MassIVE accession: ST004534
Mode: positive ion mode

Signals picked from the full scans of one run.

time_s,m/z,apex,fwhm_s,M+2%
157,1070.126,2.0e4,5,-
157,1096.026,1.8e4,9,-
157,1099.445,1.4e4,8,-
157,1087.032,1.4e4,9,-
157,1056.114,1.4e4,6,-
157,1092.254,1.1e4,9,-
157,1095.758,9.5e3,5,-
157,1090.415,7.7e3,4,-
158,1057.287,7.9e4,9,-
158,1094.347,6.9e4,9,-
158,1057.738,6.4e4,9,-
158,1084.552,6.0e4,9,-
158,1060.773,3.6e4,9,-
158,1093.935,3.4e4,8,-
158,1052.618,3.3e4,8,-
158,1061.294,3.2e4,8,-
158,1098.156,3.0e4,9,-
158,1064.874,3.0e4,7,-
158,1053.969,3.0e4,7,-
158,1071.920,3.0e4,8,-
158,1070.583,2.8e4,5,-
158,1067.985,2.7e4,9,-
158,1071.700,2.7e4,9,-
158,1060.004,2.4e4,6,-
158,1081.799,2.3e4,9,-
158,1079.309,2.3e4,8,-
158,1057.984,2.0e4,9,-
158,1083.400,1.8e4,9,-
158,1073.851,1.7e4,6,-
158,1085.014,1.6e4,9,-
158,1054.066,1.6e4,6,-
158,1064.191,1.4e4,6,-
158,1069.924,1.4e4,8,-
158,1087.958,1.4e4,9,-
159,1055.587,1.1e5,9,-
159,1068.339,7.7e4,9,-
159,1077.972,4.5e4,9,-
159,1052.892,3.4e4,9,-
159,1091.337,3.4e4,9,-
159,1066.737,3.3e4,9,-
159,1071.000,3.3e4,9,-
159,1075.031,3.0e4,9,-
159,1062.795,2.9e4,9,-
159,1054.686,2.8e4,9,-
159,1093.721,2.5e4,9,-
159,1089.609,2.3e4,9,-
159,1087.671,2.2e4,7,-
159,1077.830,2.2e4,5,-
159,1064.037,2.0e4,9,-
159,1068.744,1.9e4,8,-
159,1078.049,1.8e4,9,-
159,1073.790,1.7e4,9,-
159,1074.096,1.7e4,9,-
159,1096.881,1.6e4,9,-
159,1082.775,1.6e4,7,-
159,1091.075,1.5e4,9,-
159,1099.033,1.5e4,9,-
159,1095.877,1.0e4,6,-
160,1055.367,1.0e5,9,-
160,1085.287,9.4e4,9,-
160,1051.373,9.0e4,9,-
160,1087.806,4.9e4,9,-
160,1096.722,4.4e4,9,-
160,1062.959,4.3e4,8,-
160,1091.913,3.9e4,9,-
160,1073.937,3.8e4,9,-
160,1080.301,3.6e4,9,-
160,1065.971,3.5e4,9,-
160,1068.430,3.2e4,9,-
160,1077.246,2.7e4,9,-
160,1098.725,2.5e4,9,-
160,1061.502,2.4e4,4,-
160,1053.845,2.3e4,9,-
160,1052.762,2.1e4,9,-
160,1074.226,2.1e4,9,-
160,1082.936,2.0e4,4,-
160,1054.782,2.0e4,9,-
160,1080.667,1.9e4,9,-
160,1066.204,1.8e4,8,-
160,1059.067,1.7e4,9,-
160,1054.911,1.6e4,9,-
160,1090.904,1.3e4,4,-
160,1062.464,1.1e5,9,-
160,1069.585,8.5e4,9,-
160,1060.292,7.7e4,9,-
160,1084.292,5.4e4,9,-
160,1052.960,4.3e4,9,-
160,1082.304,4.1e4,9,-
160,1058.610,3.9e4,9,-
160,1054.971,3.2e4,9,-
160,1062.951,3.1e4,9,-
160,1080.916,2.7e4,9,-
160,1067.861,2.5e4,4,-
160,1085.674,2.5e4,9,-
160,1079.445,2.4e4,9,-
160,1091.994,2.4e4,9,-
160,1075.821,2.3e4,9,-
160,1076.886,2.2e4,8,-
160,1062.018,2.2e4,7,-
160,1056.058,2.1e4,7,-
160,1064.470,2.0e4,9,-
160,1094.939,2.0e4,9,-
160,1061.086,2.0e4,3,-
160,1060.599,1.7e4,4,-
160,1085.857,1.6e4,9,-
160,1090.733,1.6e4,4,-
160,1089.053,1.6e4,9,-
160,1088.747,1.5e4,9,-
160,1099.958,1.0e4,4,-
161,1057.371,5.6e4,9,-
161,1055.737,5.2e4,9,-
161,1072.708,3.1e4,9,-
161,1088.602,3.1e4,9,-
161,1067.739,3.0e4,9,-
161,1084.183,2.9e4,6,-
161,1082.000,2.1e4,9,-
161,1073.091,1.8e4,9,-
161,1066.910,1.8e4,9,-
161,1051.017,1.4e4,9,-
161,1088.871,1.3e4,4,-
163,1129.991,2.3e4,7,-
163,1114.992,1.8e4,9,-
163,1130.943,1.5e4,9,-
164,1119.578,8.3e4,9,-
164,1122.437,2.6e4,4,-
164,1102.052,2.0e4,9,-
164,1144.966,2.0e4,9,-
164,1108.416,1.4e4,9,-
164,1125.072,1.4e4,7,-
165,1130.461,3.1e4,9,-
165,1112.886,2.4e4,6,-
165,1104.922,2.4e4,9,-
165,1103.069,1.7e4,9,-
165,1127.988,1.5e4,9,-
165,1125.985,8.5e3,6,-
165,1145.358,3.6e4,6,-
165,1133.966,3.1e4,9,-
165,1117.934,2.9e4,9,-
165,1111.030,2.0e4,6,-
165,1131.606,1.8e4,9,-
165,1111.405,1.7e4,9,-
165,1147.431,1.2e4,4,-
165,1146.032,1.1e4,9,-
165,1115.463,1.1e4,4,-
165,1110.176,9.8e3,4,-
166,1117.945,3.0e4,6,-
166,1116.844,2.8e4,9,-
166,1115.927,2.4e4,6,-
166,1139.843,2.3e4,9,-
166,1112.981,2.2e4,6,-
166,1138.446,2.1e4,9,-
166,1120.435,1.5e4,5,-
166,1109.968,1.5e4,9,-
166,1140.144,1.3e4,9,-
166,1133.890,1.2e4,4,-
166,1116.451,8.6e3,5,-
167,1129.577,4.1e4,9,-
167,1131.465,3.5e4,9,-
167,1120.960,2.1e4,8,-
167,1141.820,2.1e4,8,-
167,1128.782,1.7e4,4,-
167,1146.965,1.6e4,9,-
167,1129.862,1.2e4,9,-
167,1130.872,9.2e3,8,-
168,1134.774,3.1e4,9,-
168,1118.656,2.8e4,9,-
168,1108.171,2.0e4,9,-
168,1106.745,1.9e4,5,-
168,1134.112,1.9e4,9,-
168,1136.116,1.5e4,7,-
168,1135.907,1.4e4,4,-
168,1130.798,3.6e4,6,-
168,1148.280,3.5e4,6,-
168,1147.761,2.5e4,9,-
168,1141.758,2.4e4,9,-
168,1109.021,2.2e4,6,-
168,1100.041,1.8e4,9,-
168,1141.356,1.8e4,6,-
168,1126.457,1.7e4,9,-
168,1120.025,1.6e4,6,-
168,1123.983,1.5e4,4,-
168,1114.909,1.4e4,9,-
168,1128.189,1.4e4,6,-
168,1110.118,1.4e4,9,-
168,1136.469,8.9e3,5,-
169,1101.262,4.3e4,9,-
169,1135.339,4.3e4,9,-
169,1142.369,4.2e4,9,-
169,1126.987,2.6e4,6,-
169,1146.348,2.5e4,8,-
169,1131.697,2.4e4,6,-
169,1119.434,2.1e4,9,-
169,1113.118,1.9e4,4,-
169,1128.723,1.9e4,8,-
169,1115.997,1.8e4,5,-
169,1148.926,1.7e4,9,-
169,1144.742,1.6e4,5,-
169,1141.909,1.2e4,6,-
169,1138.178,8.4e3,5,-
169,1148.047,7.7e3,8,-
